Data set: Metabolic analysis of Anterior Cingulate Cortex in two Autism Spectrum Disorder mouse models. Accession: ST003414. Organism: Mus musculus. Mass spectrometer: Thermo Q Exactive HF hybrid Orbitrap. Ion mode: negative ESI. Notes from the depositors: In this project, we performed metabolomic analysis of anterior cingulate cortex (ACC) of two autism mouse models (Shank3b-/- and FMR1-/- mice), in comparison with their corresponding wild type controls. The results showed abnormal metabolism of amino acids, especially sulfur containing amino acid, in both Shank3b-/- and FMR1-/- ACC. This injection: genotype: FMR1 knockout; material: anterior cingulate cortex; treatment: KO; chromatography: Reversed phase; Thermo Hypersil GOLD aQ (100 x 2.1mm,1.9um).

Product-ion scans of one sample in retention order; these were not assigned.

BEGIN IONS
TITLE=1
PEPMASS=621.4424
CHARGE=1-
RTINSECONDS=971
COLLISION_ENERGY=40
59.014 82
75.000 97
219.020 95
348.928 89
389.385 100
END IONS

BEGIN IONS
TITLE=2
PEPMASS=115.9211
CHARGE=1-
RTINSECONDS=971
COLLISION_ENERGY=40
99.926 39
115.921 100
END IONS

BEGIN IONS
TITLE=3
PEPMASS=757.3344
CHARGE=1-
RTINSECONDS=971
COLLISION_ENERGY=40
78.959 10
115.921 100
130.944 45
281.250 22
END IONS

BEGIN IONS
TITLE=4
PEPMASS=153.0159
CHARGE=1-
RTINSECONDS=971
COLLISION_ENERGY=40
78.959 5
133.010 100
153.016 17
END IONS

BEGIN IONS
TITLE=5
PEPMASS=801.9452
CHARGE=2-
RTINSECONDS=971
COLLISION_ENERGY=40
156.227 44
190.354 41
197.453 39
255.235 49
302.269 100
302.309 97
783.387 45
816.172 50
1402.467 50
1505.861 55
END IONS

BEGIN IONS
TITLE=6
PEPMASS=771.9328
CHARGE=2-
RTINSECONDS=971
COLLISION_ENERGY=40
114.174 4
115.921 6
116.929 5
144.745 4
152.996 33
192.989 5
224.070 4
255.233 22
256.240 4
281.250 100
283.266 38
302.302 15
303.234 4
304.236 5
308.297 5
309.281 8
356.426 4
431.217 10
457.236 7
527.190 4
739.382 6
835.299 4
END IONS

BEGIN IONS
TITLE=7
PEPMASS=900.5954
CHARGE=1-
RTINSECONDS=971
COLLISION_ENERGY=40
141.017 100
246.305 20
295.267 20
302.292 45
END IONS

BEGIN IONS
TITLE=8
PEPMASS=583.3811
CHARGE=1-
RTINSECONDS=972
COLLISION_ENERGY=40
209.138 44
272.702 46
302.279 100
302.758 49
334.658 50
426.294 48
END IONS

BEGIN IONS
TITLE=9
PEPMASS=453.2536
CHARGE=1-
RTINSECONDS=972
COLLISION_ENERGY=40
54.216 37
55.690 36
56.803 33
59.014 100
77.325 36
87.217 35
87.427 30
93.966 34
116.161 35
249.527 37
299.246 35
END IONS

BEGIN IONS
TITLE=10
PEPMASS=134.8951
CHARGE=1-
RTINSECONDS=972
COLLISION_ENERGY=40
93.034 1
99.926 6
102.937 1
120.977 3
134.895 100
END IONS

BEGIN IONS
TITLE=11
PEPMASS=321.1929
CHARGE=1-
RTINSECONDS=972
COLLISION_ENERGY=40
76.970 47
94.981 13
134.994 4
150.989 9
152.970 4
287.150 7
287.310 4
302.270 4
302.303 9
303.182 41
305.160 7
321.193 100
END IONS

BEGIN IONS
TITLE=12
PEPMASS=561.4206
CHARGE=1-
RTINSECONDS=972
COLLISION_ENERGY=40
103.965 7
128.145 7
243.215 13
291.759 7
302.290 23
561.423 100
END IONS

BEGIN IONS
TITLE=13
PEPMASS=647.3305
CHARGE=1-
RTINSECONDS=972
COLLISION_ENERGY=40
78.959 23
152.997 33
241.968 22
255.233 60
302.298 93
372.103 25
477.650 22
647.325 100
END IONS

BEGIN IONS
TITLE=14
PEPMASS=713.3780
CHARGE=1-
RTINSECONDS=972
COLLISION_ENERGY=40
92.895 28
302.301 100
337.883 32
352.072 28
469.157 43
713.376 99
END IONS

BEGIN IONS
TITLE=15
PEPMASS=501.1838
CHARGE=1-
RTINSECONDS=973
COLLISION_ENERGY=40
80.895 26
102.900 29
241.884 29
256.963 30
501.184 100
END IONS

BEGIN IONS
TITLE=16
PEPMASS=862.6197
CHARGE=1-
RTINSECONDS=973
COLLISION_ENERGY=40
71.014 9
78.959 66
125.001 28
134.985 9
149.115 9
152.997 8
154.966 8
168.793 8
255.234 17
281.248 100
283.265 57
298.960 9
441.532 9
447.289 24
496.920 8
701.504 15
717.782 9
727.527 52
END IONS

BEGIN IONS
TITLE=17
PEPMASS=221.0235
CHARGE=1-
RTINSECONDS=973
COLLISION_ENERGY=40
87.007 3
88.006 3
89.002 12
116.851 3
221.024 100
END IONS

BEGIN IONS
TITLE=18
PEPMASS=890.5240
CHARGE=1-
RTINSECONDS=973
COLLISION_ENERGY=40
115.921 100
130.944 41
302.288 4
END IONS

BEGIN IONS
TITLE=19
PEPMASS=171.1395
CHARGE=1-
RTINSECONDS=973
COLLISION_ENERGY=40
86.058 12
171.139 100
END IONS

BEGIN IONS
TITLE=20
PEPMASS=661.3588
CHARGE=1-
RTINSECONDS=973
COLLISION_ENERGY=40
50.036 59
157.982 62
294.804 61
302.295 100
640.984 62
END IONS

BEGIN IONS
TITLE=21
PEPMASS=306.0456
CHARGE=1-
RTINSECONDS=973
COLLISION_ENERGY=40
68.896 26
84.993 29
149.918 27
172.961 28
174.025 43
288.035 50
302.289 100
END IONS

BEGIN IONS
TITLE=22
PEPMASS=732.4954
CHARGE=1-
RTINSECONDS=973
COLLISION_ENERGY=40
78.959 95
82.027 20
174.043 21
250.719 23
255.233 100
281.249 55
302.266 42
302.304 78
375.085 22
END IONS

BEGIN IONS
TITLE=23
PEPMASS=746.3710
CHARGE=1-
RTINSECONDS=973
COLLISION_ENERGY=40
78.960 21
88.006 12
161.130 13
254.217 14
255.234 100
256.236 58
259.882 12
281.250 90
282.252 75
283.257 22
302.299 54
312.236 13
589.893 16
686.345 35
END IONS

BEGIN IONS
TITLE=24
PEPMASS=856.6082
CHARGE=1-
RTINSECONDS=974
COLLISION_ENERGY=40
61.949 30
77.022 100
78.959 82
97.028 45
121.162 33
213.116 29
255.234 44
281.250 45
410.718 37
458.496 34
744.552 52
END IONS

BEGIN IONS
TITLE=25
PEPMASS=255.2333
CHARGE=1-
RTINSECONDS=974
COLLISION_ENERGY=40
63.808 1
255.234 100
END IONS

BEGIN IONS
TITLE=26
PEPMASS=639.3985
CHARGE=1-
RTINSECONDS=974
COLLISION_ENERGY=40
363.150 30
379.144 5
395.175 100
639.397 28
END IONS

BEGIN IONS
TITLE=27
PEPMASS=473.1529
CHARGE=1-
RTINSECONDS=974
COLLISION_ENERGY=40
228.930 29
270.924 13
316.378 8
473.153 100
END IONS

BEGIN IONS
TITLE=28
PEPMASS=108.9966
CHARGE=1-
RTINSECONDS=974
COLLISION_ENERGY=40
60.975 8
76.970 100
90.986 4
94.981 26
108.997 27
END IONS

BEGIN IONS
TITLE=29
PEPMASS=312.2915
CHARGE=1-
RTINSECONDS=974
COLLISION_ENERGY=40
115.933 13
186.133 15
302.280 60
312.292 100
END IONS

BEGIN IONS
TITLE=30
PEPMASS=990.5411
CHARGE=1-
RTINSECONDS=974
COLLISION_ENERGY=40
115.921 22
117.839 18
153.971 19
254.815 17
353.724 21
501.091 68
502.095 100
506.535 19
728.301 29
746.316 38
747.076 18
END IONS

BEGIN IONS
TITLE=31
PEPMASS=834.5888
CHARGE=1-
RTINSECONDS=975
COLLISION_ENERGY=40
59.014 4
78.959 84
96.970 4
125.001 30
152.997 19
179.011 9
255.234 95
281.249 100
282.252 6
283.265 15
302.294 14
419.258 25
445.271 9
673.475 10
699.499 44
728.522 5
732.502 5
747.481 6
758.565 10
END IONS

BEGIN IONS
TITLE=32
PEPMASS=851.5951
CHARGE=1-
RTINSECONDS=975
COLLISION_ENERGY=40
81.887 6
353.756 6
363.150 23
437.167 12
591.339 24
607.371 100
769.101 7
851.596 57
END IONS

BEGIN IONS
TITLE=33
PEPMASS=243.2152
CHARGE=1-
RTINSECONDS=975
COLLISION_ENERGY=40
101.139 6
142.925 9
227.184 13
243.215 100
END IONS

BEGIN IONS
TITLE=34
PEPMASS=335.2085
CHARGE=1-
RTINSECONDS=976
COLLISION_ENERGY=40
60.975 5
76.970 3
90.986 6
108.996 18
134.994 7
136.973 4
149.010 3
165.005 7
287.151 9
303.182 58
319.178 3
321.193 6
335.208 100
END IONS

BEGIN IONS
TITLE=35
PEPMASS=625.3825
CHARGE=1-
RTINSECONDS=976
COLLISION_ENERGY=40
210.956 6
363.149 30
365.128 9
381.160 100
625.382 21
END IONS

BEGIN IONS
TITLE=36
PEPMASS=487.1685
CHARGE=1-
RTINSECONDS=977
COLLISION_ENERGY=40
91.115 7
167.926 7
228.930 11
242.946 11
284.941 10
302.285 33
405.902 9
423.120 10
455.142 18
487.168 100
END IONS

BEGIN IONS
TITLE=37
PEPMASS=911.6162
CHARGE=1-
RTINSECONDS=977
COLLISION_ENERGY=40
91.932 68
144.025 48
293.774 56
319.689 55
607.371 100
622.402 58
695.849 56
851.582 85
END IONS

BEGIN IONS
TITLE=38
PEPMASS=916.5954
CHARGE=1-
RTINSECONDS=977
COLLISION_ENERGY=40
255.234 60
302.293 100
369.157 68
611.923 60
END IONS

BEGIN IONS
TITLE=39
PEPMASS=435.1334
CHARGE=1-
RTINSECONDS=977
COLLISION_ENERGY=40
80.087 35
152.996 54
293.808 35
302.274 30
435.132 100
END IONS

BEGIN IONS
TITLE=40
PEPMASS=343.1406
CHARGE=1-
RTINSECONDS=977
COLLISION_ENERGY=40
57.082 13
99.926 30
106.076 16
129.905 16
177.903 19
318.074 17
343.141 100
END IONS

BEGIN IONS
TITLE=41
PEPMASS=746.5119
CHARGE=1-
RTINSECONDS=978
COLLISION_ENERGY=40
78.959 70
102.879 29
136.063 29
229.098 38
255.234 100
256.238 48
281.249 82
282.253 61
283.263 42
302.272 45
302.307 40
303.231 69
576.124 40
686.347 48
END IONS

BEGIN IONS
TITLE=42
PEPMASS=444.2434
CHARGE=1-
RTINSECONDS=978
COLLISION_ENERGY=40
99.995 21
302.273 34
302.313 43
376.997 22
444.244 100
END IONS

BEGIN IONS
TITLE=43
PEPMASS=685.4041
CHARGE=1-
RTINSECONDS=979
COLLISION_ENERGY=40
210.956 7
363.150 36
365.127 7
381.160 100
423.115 12
441.126 7
582.433 5
590.705 5
625.383 49
END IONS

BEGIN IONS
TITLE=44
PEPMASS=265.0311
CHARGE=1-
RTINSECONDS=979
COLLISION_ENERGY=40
59.014 15
96.960 29
131.014 17
132.950 15
133.009 100
221.024 28
265.031 35
END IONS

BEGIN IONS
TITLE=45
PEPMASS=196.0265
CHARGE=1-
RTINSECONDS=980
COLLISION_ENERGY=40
65.002 30
79.036 29
132.013 99
133.010 100
176.021 78
END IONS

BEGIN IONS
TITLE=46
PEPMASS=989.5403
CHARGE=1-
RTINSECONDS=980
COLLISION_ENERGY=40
83.935 7
142.940 7
180.064 7
191.066 7
232.132 7
302.278 24
318.763 8
501.093 100
578.847 8
581.293 8
643.961 8
727.312 12
745.312 23
END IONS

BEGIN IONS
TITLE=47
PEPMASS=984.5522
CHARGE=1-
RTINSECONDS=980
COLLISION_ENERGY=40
73.081 13
80.976 16
115.921 100
129.919 12
130.945 30
153.018 11
172.964 19
300.903 13
584.397 15
640.781 13
960.272 14
END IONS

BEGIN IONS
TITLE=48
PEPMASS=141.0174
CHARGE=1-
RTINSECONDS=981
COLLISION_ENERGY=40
59.014 100
92.929 18
101.141 20
END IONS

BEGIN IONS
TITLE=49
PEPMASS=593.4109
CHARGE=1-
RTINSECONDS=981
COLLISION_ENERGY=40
106.111 20
120.839 21
302.293 100
430.936 25
503.551 21
END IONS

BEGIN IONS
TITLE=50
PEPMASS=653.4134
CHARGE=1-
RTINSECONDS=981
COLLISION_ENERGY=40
216.785 21
283.090 18
368.798 23
409.191 100
478.424 20
653.419 45
END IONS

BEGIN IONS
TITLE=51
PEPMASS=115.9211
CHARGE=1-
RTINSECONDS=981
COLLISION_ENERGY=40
99.926 38
115.921 100
END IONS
